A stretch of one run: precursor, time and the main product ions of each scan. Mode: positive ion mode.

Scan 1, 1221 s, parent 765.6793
246.144 | 2
463.363 | 12
464.356 | 28
465.374 | 58
466.360 | 78
467.386 | 16
468.381 | 18
491.333 | 4
492.482 | 4
494.461 | 4
576.403 | 6
603.403 | 28
604.471 | 100
748.548 | 24

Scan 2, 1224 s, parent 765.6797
463.212 | 13
463.862 | 2
464.387 | 21
465.316 | 52
466.400 | 68
467.369 | 12
468.190 | 12
468.836 | 7
491.353 | 7
492.368 | 2
494.530 | 3
575.509 | 4
603.551 | 7
604.489 | 100
748.549 | 31

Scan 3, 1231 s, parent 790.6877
183.954 | 7
269.166 | 9
270.198 | 5
271.239 | 9
287.169 | 11
288.146 | 12
289.273 | 15
463.259 | 13
465.334 | 16
467.314 | 46
468.372 | 46
469.367 | 32
487.293 | 4
488.376 | 8
489.366 | 33
491.287 | 15
493.311 | 22
517.336 | 10
519.356 | 20
545.478 | 5
547.464 | 10
573.415 | 12
575.459 | 17
601.383 | 9
628.527 | 7
629.485 | 84
755.490 | 16
773.431 | 100

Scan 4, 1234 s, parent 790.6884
183.940 | 13
270.185 | 7
271.237 | 7
287.195 | 9
288.143 | 14
289.126 | 17
463.329 | 16
465.355 | 21
467.355 | 51
468.349 | 41
469.356 | 24
488.375 | 9
489.350 | 37
491.386 | 17
493.448 | 21
517.374 | 16
519.409 | 23
521.499 | 8
545.307 | 8
547.430 | 11
573.488 | 12
575.433 | 28
601.464 | 15
628.429 | 10
629.474 | 90
755.437 | 19
772.464 | 9
773.442 | 100

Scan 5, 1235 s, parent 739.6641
439.355 | 28
440.315 | 35
465.399 | 48
466.346 | 79
577.497 | 27
578.465 | 100
722.412 | 14

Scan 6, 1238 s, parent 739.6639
439.351 | 29
440.344 | 37
465.372 | 49
466.333 | 83
577.446 | 25
578.462 | 100
722.416 | 16

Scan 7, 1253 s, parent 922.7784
293.181 | 3
311.204 | 7
312.170 | 5
313.163 | 6
314.241 | 3
337.234 | 4
573.483 | 9
574.473 | 20
575.401 | 45
576.418 | 64
577.483 | 11
578.450 | 3
599.478 | 12
600.483 | 19
601.441 | 9
602.464 | 9
622.448 | 8
623.420 | 10
624.451 | 16
625.490 | 7
626.445 | 7
647.467 | 5
648.511 | 12
649.499 | 6
650.479 | 11
886.602 | 9
904.577 | 100
905.629 | 31

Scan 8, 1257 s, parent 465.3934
107.018 | 3
108.901 | 10
110.923 | 3
120.933 | 12
122.948 | 6
126.924 | 35
134.982 | 22
137.068 | 3
139.036 | 2
148.988 | 12
150.979 | 7
152.938 | 4
163.006 | 6
165.009 | 5
171.045 | 2
173.110 | 2
177.125 | 4
201.025 | 9
247.122 | 30
265.171 | 100
303.241 | 2
321.217 | 12
391.331 | 8

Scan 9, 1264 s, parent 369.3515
94.901 | 13
108.951 | 16
120.966 | 14
132.959 | 12
134.990 | 54
146.983 | 52
149.004 | 32
161.035 | 62
162.986 | 17
175.007 | 42
189.052 | 57
201.057 | 16
203.102 | 51
205.070 | 17
215.112 | 46
217.123 | 24
219.091 | 26
229.127 | 36
233.113 | 56
243.112 | 100
245.142 | 14
247.151 | 20
257.137 | 58
259.143 | 60
273.169 | 34
287.196 | 56
299.171 | 12
313.220 | 18

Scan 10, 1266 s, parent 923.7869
339.197 | 7
573.422 | 7
574.502 | 7
575.464 | 22
576.455 | 38
577.467 | 31
578.459 | 11
595.382 | 16
599.417 | 7
600.498 | 11
601.433 | 25
602.447 | 22
604.452 | 6
623.453 | 13
624.495 | 13
625.455 | 17
626.398 | 14
643.409 | 7
645.557 | 7
649.483 | 11
650.482 | 8
651.483 | 9
652.466 | 8
667.513 | 9
669.418 | 12
888.630 | 8
905.646 | 48
906.586 | 100

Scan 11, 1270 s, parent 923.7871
313.181 | 7
573.461 | 7
574.459 | 10
575.434 | 31
576.470 | 38
577.459 | 39
578.428 | 12
595.392 | 10
599.439 | 6
600.478 | 12
601.448 | 28
602.420 | 24
603.502 | 9
604.481 | 6
623.509 | 13
624.479 | 15
625.488 | 17
626.488 | 12
627.574 | 5
649.482 | 14
650.500 | 14
651.461 | 14
652.438 | 6
667.464 | 7
669.422 | 7
888.586 | 9
905.666 | 79
906.632 | 100

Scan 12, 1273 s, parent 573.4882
134.984 | 32
144.959 | 14
146.984 | 19
148.998 | 37
159.079 | 16
161.032 | 23
163.128 | 33
173.046 | 15
175.026 | 26
177.075 | 21
189.128 | 19
219.108 | 37
237.123 | 83
243.099 | 14
245.109 | 32
249.034 | 12
261.252 | 14
263.092 | 73
293.139 | 13
311.158 | 46
313.247 | 86
317.199 | 31
319.207 | 100
337.184 | 80
339.260 | 12
481.491 | 13
499.428 | 36
517.455 | 16

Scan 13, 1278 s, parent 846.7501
311.216 | 3
313.387 | 2
545.420 | 3
546.399 | 5
547.452 | 26
548.422 | 28
549.442 | 33
550.407 | 6
551.491 | 4
571.466 | 3
572.476 | 12
573.432 | 79
574.449 | 100
575.449 | 85
576.464 | 11
577.452 | 7
578.438 | 4
599.474 | 4
600.469 | 11
601.486 | 14
810.599 | 12
811.559 | 11
828.633 | 84
829.601 | 73

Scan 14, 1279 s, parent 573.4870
132.973 | 14
134.945 | 27
137.092 | 11
144.965 | 15
146.930 | 17
149.021 | 29
159.029 | 13
160.994 | 23
162.994 | 28
173.010 | 12
175.049 | 26
177.005 | 16
189.143 | 16
213.068 | 11
219.094 | 32
237.107 | 75
243.215 | 14
245.170 | 29
261.141 | 18
263.158 | 65
311.189 | 43
313.178 | 73
317.214 | 37
319.189 | 100
337.238 | 67
481.488 | 15
499.433 | 34
517.341 | 21

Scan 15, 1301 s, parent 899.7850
571.510 | 3
575.442 | 5
576.482 | 18
577.405 | 14
578.501 | 11
595.564 | 2
597.336 | 4
598.459 | 2
599.458 | 11
600.401 | 14
601.462 | 11
602.501 | 12
603.489 | 5
604.578 | 6
624.471 | 2
625.421 | 8
626.343 | 10
627.482 | 3
628.444 | 4
643.393 | 8
645.387 | 6
863.785 | 2
864.636 | 6
881.618 | 19
882.635 | 100

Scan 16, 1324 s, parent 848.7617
313.262 | 3
547.456 | 14
548.482 | 27
549.438 | 29
550.443 | 41
551.470 | 9
573.476 | 36
574.472 | 79
575.484 | 67
576.460 | 100
577.417 | 26
578.445 | 5
601.473 | 7
602.495 | 19
603.484 | 3
812.622 | 10
813.583 | 2
830.481 | 61
831.056 | 8
831.609 | 17

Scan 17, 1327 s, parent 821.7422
521.489 | 14
522.394 | 28
523.368 | 12
524.354 | 15
547.387 | 34
548.454 | 69
549.445 | 56
550.427 | 100
575.425 | 17
576.434 | 52
577.431 | 3
578.477 | 7
804.492 | 30

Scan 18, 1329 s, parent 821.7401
521.392 | 12
522.395 | 20
523.461 | 8
524.420 | 16
547.435 | 33
548.479 | 69
549.464 | 50
550.417 | 100
575.432 | 19
576.425 | 41
577.432 | 6
578.477 | 7
786.736 | 2
804.004 | 3
804.532 | 25

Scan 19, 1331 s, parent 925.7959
295.256 | 3
311.215 | 3
313.259 | 5
314.163 | 4
339.198 | 3
575.432 | 6
576.467 | 14
577.428 | 23
578.453 | 32
579.526 | 25
580.469 | 13
601.496 | 7
602.502 | 10
603.468 | 10
604.563 | 10
624.476 | 4
625.483 | 14
626.458 | 17
627.413 | 5
628.494 | 7
650.541 | 5
651.490 | 12
652.455 | 11
654.457 | 4
890.139 | 3
890.837 | 7
907.689 | 20
908.614 | 100

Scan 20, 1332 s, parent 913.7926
253.137 | 7
262.292 | 43
263.310 | 9
307.134 | 7
390.091 | 4
393.406 | 8
477.364 | 3
557.498 | 18
575.423 | 21
577.720 | 21
584.729 | 59
585.541 | 100
586.268 | 7
593.318 | 7
602.636 | 4
633.727 | 4
643.455 | 4
693.545 | 4
867.455 | 3
871.948 | 12
895.678 | 7

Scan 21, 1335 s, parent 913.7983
262.127 | 28
263.274 | 67
476.455 | 5
521.778 | 12
545.364 | 5
573.408 | 11
575.636 | 5
584.750 | 72
585.459 | 100
586.079 | 30
587.364 | 4
631.545 | 5
647.495 | 15

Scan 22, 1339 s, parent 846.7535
313.191 | 2
547.382 | 23
549.381 | 39
573.442 | 75
575.410 | 100
577.442 | 8
578.407 | 4
601.421 | 16
811.607 | 7
828.610 | 3
829.566 | 46

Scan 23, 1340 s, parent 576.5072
134.971 | 32
148.998 | 38
150.972 | 13
160.974 | 18
162.994 | 28
175.034 | 21
177.034 | 19
189.014 | 15
219.076 | 30
237.100 | 64
238.146 | 17
239.098 | 26
245.156 | 31
247.152 | 20
263.174 | 70
264.135 | 27
265.176 | 70
266.147 | 27
311.200 | 18
313.215 | 38
314.229 | 19
319.206 | 100
320.189 | 40
321.193 | 14
339.216 | 49
340.261 | 28
501.436 | 28
502.426 | 31

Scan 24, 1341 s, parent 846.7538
313.173 | 2
547.418 | 21
549.453 | 40
573.432 | 71
575.409 | 100
577.459 | 7
578.464 | 4
601.414 | 14
811.551 | 10
828.784 | 5
829.583 | 47

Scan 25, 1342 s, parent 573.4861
134.984 | 29
144.954 | 13
146.931 | 15
148.992 | 22
159.031 | 13
161.028 | 18
162.984 | 25
172.969 | 13
175.025 | 24
177.073 | 16
189.078 | 15
219.053 | 35
237.129 | 69
243.094 | 13
245.134 | 31
263.125 | 61
293.122 | 11
301.215 | 11
311.168 | 52
313.171 | 59
317.265 | 35
319.227 | 100
335.235 | 12
337.222 | 71
339.265 | 22
481.448 | 18
499.391 | 45
517.495 | 29

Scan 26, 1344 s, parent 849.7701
548.443 | 9
549.485 | 26
550.508 | 54
551.416 | 22
552.406 | 21
573.397 | 3
574.439 | 16
575.501 | 62
576.445 | 100
577.424 | 50
578.450 | 71
593.433 | 2
602.541 | 4
603.517 | 5
604.483 | 9
814.596 | 6
832.588 | 61

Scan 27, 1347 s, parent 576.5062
134.948 | 31
147.003 | 18
149.021 | 39
161.099 | 21
163.008 | 34
175.038 | 26
177.083 | 24
189.062 | 14
219.098 | 34
237.128 | 72
238.137 | 20
239.063 | 34
245.129 | 31
247.171 | 19
263.134 | 79
264.152 | 29
265.176 | 74
266.194 | 34
311.214 | 20
313.225 | 43
314.244 | 18
319.171 | 100
320.210 | 40
321.215 | 15
339.278 | 69
340.268 | 29
501.406 | 35
502.401 | 24

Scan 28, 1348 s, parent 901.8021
340.243 | 4
573.025 | 3
575.564 | 4
577.420 | 8
578.470 | 20
579.534 | 5
597.415 | 19
599.371 | 7
600.439 | 10
601.428 | 19
602.398 | 66
603.377 | 15
604.491 | 19
613.533 | 3
619.446 | 5
621.438 | 8
621.940 | 3
623.370 | 5
627.403 | 11
628.321 | 9
630.412 | 5
644.841 | 4
645.475 | 33
647.640 | 13
866.513 | 22
883.439 | 5
884.567 | 100
885.143 | 6

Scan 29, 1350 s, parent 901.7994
314.378 | 3
340.353 | 2
552.528 | 4
571.387 | 5
576.880 | 10
577.503 | 10
578.512 | 7
579.789 | 3
580.518 | 3
597.354 | 22
599.389 | 4
600.606 | 10
601.435 | 24
602.476 | 37
603.429 | 6
604.385 | 17
605.475 | 3
606.468 | 3
619.329 | 6
621.374 | 12
626.220 | 3
627.411 | 8
628.497 | 14
645.539 | 32
647.369 | 4
866.856 | 8
883.867 | 3
884.709 | 100

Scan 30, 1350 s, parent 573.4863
132.920 | 10
134.984 | 34
145.074 | 11
146.925 | 16
148.987 | 27
159.072 | 11
161.098 | 24
163.008 | 31
173.007 | 15
175.039 | 20
177.046 | 10
188.995 | 13
199.077 | 10
219.096 | 32
237.130 | 66
243.084 | 15
245.152 | 32
249.165 | 11
261.104 | 18
263.165 | 66
311.174 | 55
313.207 | 78
317.212 | 45
319.203 | 100
337.242 | 81
481.358 | 22
499.413 | 35
517.350 | 32

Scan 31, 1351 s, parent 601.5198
146.959 | 11
149.019 | 18
159.005 | 8
161.125 | 13
162.983 | 22
175.047 | 21
177.031 | 10
185.118 | 8
189.029 | 18
199.086 | 8
203.250 | 9
215.140 | 7
221.184 | 8
245.180 | 23
247.223 | 21
263.115 | 48
265.169 | 82
301.169 | 9
313.224 | 15
319.184 | 100
321.251 | 19
337.204 | 28
339.311 | 45
340.362 | 8
345.198 | 15
509.320 | 12
527.435 | 36
545.533 | 18

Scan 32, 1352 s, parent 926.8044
313.305 | 4
314.187 | 3
315.274 | 4
339.385 | 2
340.309 | 2
575.450 | 4
576.470 | 8
577.496 | 13
578.442 | 13
579.476 | 16
580.496 | 5
581.515 | 3
602.545 | 4
603.527 | 6
604.432 | 7
605.586 | 6
625.414 | 5
626.422 | 11
627.441 | 15
628.465 | 4
629.519 | 5
651.452 | 3
652.512 | 14
653.475 | 15
655.433 | 2
891.616 | 9
908.657 | 18
909.640 | 100

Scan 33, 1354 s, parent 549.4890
134.956 | 26
136.991 | 18
139.093 | 3
148.968 | 19
150.958 | 11
153.069 | 4
163.022 | 7
165.085 | 5
176.993 | 5
187.136 | 3
190.997 | 3
193.151 | 2
211.032 | 11
219.110 | 28
221.089 | 7
237.100 | 100
238.128 | 3
239.055 | 35
247.190 | 10
265.150 | 31
269.043 | 2
285.265 | 6
293.217 | 16
295.182 | 5
311.220 | 5
313.192 | 63
321.199 | 3
475.354 | 15

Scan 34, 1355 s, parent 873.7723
261.113 | 2
313.191 | 2
339.225 | 2
549.452 | 2
573.444 | 43
574.480 | 3
575.479 | 46
576.511 | 4
577.442 | 17
599.424 | 39
600.417 | 4
601.440 | 47
602.462 | 4
603.413 | 2
837.629 | 12
854.893 | 2
855.579 | 100
856.651 | 12

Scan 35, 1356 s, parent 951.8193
313.159 | 3
314.184 | 3
339.213 | 3
340.344 | 3
341.226 | 2
575.423 | 7
576.431 | 7
577.339 | 6
578.507 | 7
601.484 | 6
602.464 | 13
603.499 | 11
604.483 | 16
605.488 | 9
606.422 | 3
628.487 | 4
629.495 | 3
630.466 | 2
650.524 | 3
651.462 | 16
652.458 | 23
653.570 | 5
654.457 | 6
677.478 | 4
678.502 | 11
916.642 | 7
933.694 | 7
934.612 | 100

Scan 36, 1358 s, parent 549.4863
135.014 | 31
136.994 | 17
138.927 | 4
149.001 | 21
150.970 | 9
153.023 | 4
163.016 | 6
165.041 | 6
177.047 | 6
209.174 | 2
210.967 | 12
219.103 | 27
221.066 | 6
237.097 | 100
238.132 | 5
239.138 | 33
247.155 | 8
257.310 | 3
265.184 | 31
285.157 | 5
293.182 | 13
295.262 | 4
311.279 | 5
313.219 | 64
321.146 | 6
475.388 | 15

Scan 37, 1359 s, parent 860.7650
386.298 | 5
393.805 | 7
517.538 | 9
537.516 | 6
546.412 | 39
547.333 | 18
547.835 | 5
561.498 | 15
563.552 | 32
573.450 | 21
574.608 | 10
575.388 | 100
576.517 | 6
577.697 | 7
586.985 | 16
587.675 | 62
589.627 | 98
601.124 | 27
601.708 | 22
602.355 | 21
603.678 | 49
604.196 | 5
633.549 | 6
649.166 | 20
702.547 | 5
841.901 | 38
843.354 | 4
843.879 | 25

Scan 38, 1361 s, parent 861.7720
229.059 | 30
241.264 | 18
255.089 | 7
280.907 | 17
287.287 | 11
313.229 | 6
351.340 | 10
391.259 | 22
525.411 | 13
531.625 | 48
549.682 | 55
561.567 | 48
562.455 | 30
563.771 | 9
564.761 | 36
567.363 | 23
575.126 | 63
575.671 | 56
576.482 | 100
581.263 | 16
587.406 | 54
588.295 | 75
588.818 | 4
589.332 | 30
590.640 | 15
592.451 | 13
616.566 | 13
844.643 | 49

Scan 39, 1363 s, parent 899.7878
269.067 | 4
287.243 | 8
288.111 | 2
313.218 | 6
339.214 | 7
340.298 | 2
549.381 | 2
551.472 | 2
552.397 | 2
575.417 | 19
576.453 | 11
577.429 | 77
578.473 | 38
599.409 | 33
600.373 | 23
601.438 | 23
602.458 | 14
603.463 | 8
604.464 | 5
625.480 | 26
626.430 | 16
627.487 | 7
628.430 | 4
863.686 | 10
864.624 | 10
881.587 | 100
882.632 | 87

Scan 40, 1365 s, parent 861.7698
235.182 | 5
287.276 | 12
311.351 | 51
313.018 | 57
425.457 | 47
475.548 | 20
507.437 | 23
509.546 | 61
523.357 | 18
541.442 | 16
561.777 | 11
562.683 | 82
563.498 | 47
564.443 | 30
567.530 | 23
574.513 | 58
575.315 | 7
576.486 | 89
578.647 | 20
587.640 | 61
588.734 | 63
589.682 | 21
590.653 | 27
602.366 | 19
604.506 | 8
844.620 | 100

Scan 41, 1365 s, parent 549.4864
134.988 | 26
137.001 | 17
139.085 | 4
149.061 | 22
151.026 | 8
152.994 | 5
163.034 | 12
165.044 | 6
173.087 | 2
176.968 | 4
193.107 | 2
210.977 | 12
219.085 | 30
221.099 | 5
237.117 | 100
238.128 | 4
239.023 | 45
247.103 | 10
257.161 | 2
265.143 | 30
285.206 | 4
293.117 | 13
295.257 | 5
297.178 | 3
311.162 | 3
313.187 | 64
321.368 | 3
475.530 | 13

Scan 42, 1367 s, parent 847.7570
263.058 | 3
311.342 | 3
313.186 | 4
547.414 | 29
548.482 | 17
549.470 | 49
550.415 | 19
551.502 | 3
573.464 | 100
574.513 | 42
575.464 | 99
576.436 | 55
577.475 | 7
578.558 | 5
601.449 | 17
602.537 | 11
811.509 | 5
812.615 | 6
829.514 | 44
830.496 | 50

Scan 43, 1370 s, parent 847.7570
263.142 | 2
313.220 | 3
547.390 | 22
548.456 | 24
549.423 | 44
550.473 | 24
551.636 | 4
573.479 | 88
574.487 | 76
575.439 | 100
576.459 | 77
577.566 | 16
578.488 | 6
601.431 | 16
602.461 | 10
811.706 | 7
812.560 | 8
829.558 | 44
830.674 | 54

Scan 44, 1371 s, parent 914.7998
225.000 | 3
264.311 | 77
343.273 | 3
364.193 | 13
378.320 | 7
529.636 | 3
556.306 | 7
584.323 | 8
586.517 | 100
601.365 | 17
647.454 | 15
897.716 | 30

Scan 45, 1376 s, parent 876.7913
574.805 | 4
575.521 | 40
576.471 | 86
577.507 | 44
578.505 | 46
579.496 | 9
601.471 | 39
602.455 | 100
603.491 | 35
604.498 | 26
605.468 | 5
840.629 | 11
841.621 | 4
857.975 | 3
858.657 | 83
859.638 | 27

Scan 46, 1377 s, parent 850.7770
549.401 | 18
550.474 | 46
551.476 | 56
552.488 | 8
553.500 | 8
575.487 | 17
576.466 | 78
577.440 | 100
578.458 | 56
579.471 | 52
604.581 | 6
605.522 | 7
815.557 | 3
832.933 | 3
833.547 | 33

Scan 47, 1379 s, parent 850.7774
549.500 | 33
550.467 | 68
551.454 | 45
552.470 | 16
553.569 | 7
575.531 | 48
576.454 | 100
577.459 | 96
578.486 | 75
579.498 | 47
603.452 | 3
604.473 | 9
605.663 | 5
832.421 | 17
833.508 | 29

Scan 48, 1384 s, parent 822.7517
522.502 | 2
523.457 | 27
549.389 | 100
550.598 | 3
551.408 | 34
577.557 | 39
805.444 | 8

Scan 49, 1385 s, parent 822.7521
523.549 | 28
548.333 | 4
549.427 | 100
550.540 | 6
551.456 | 30
577.410 | 35
805.538 | 8

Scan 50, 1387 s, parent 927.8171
297.349 | 3
314.936 | 2
575.508 | 2
577.366 | 6
578.546 | 11
579.431 | 9
580.477 | 7
601.505 | 2
602.656 | 2
603.536 | 9
604.511 | 11
605.545 | 5
606.588 | 4
626.633 | 5
627.471 | 13
628.499 | 20
629.409 | 6
630.412 | 5
645.459 | 2
652.284 | 5
653.389 | 9
654.445 | 14
892.608 | 10
909.409 | 4
910.561 | 100

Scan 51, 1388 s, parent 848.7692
549.418 | 66
550.441 | 2
551.410 | 18
574.535 | 4
575.452 | 100
576.445 | 5
577.426 | 72
603.451 | 11
830.489 | 3
831.539 | 19

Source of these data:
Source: Mus musculus
Instrument: LTQ-FT Thermo Scientific
Preparation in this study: Lipid droplets isolated from mouse liver, lipids extracted, diluted 1:50 for TG and 1:3 for phospholipids; reverse-phase C18 UHPLC (Hypersil GOLD) with positive ESI on LTQ-FT Ultra.
Sample: treatment: fed high-fat diet; genotype: wild type; material: hepatocyte lipid droplets; method: phospholipid positive mode LC-MS, FT-ICR
Study: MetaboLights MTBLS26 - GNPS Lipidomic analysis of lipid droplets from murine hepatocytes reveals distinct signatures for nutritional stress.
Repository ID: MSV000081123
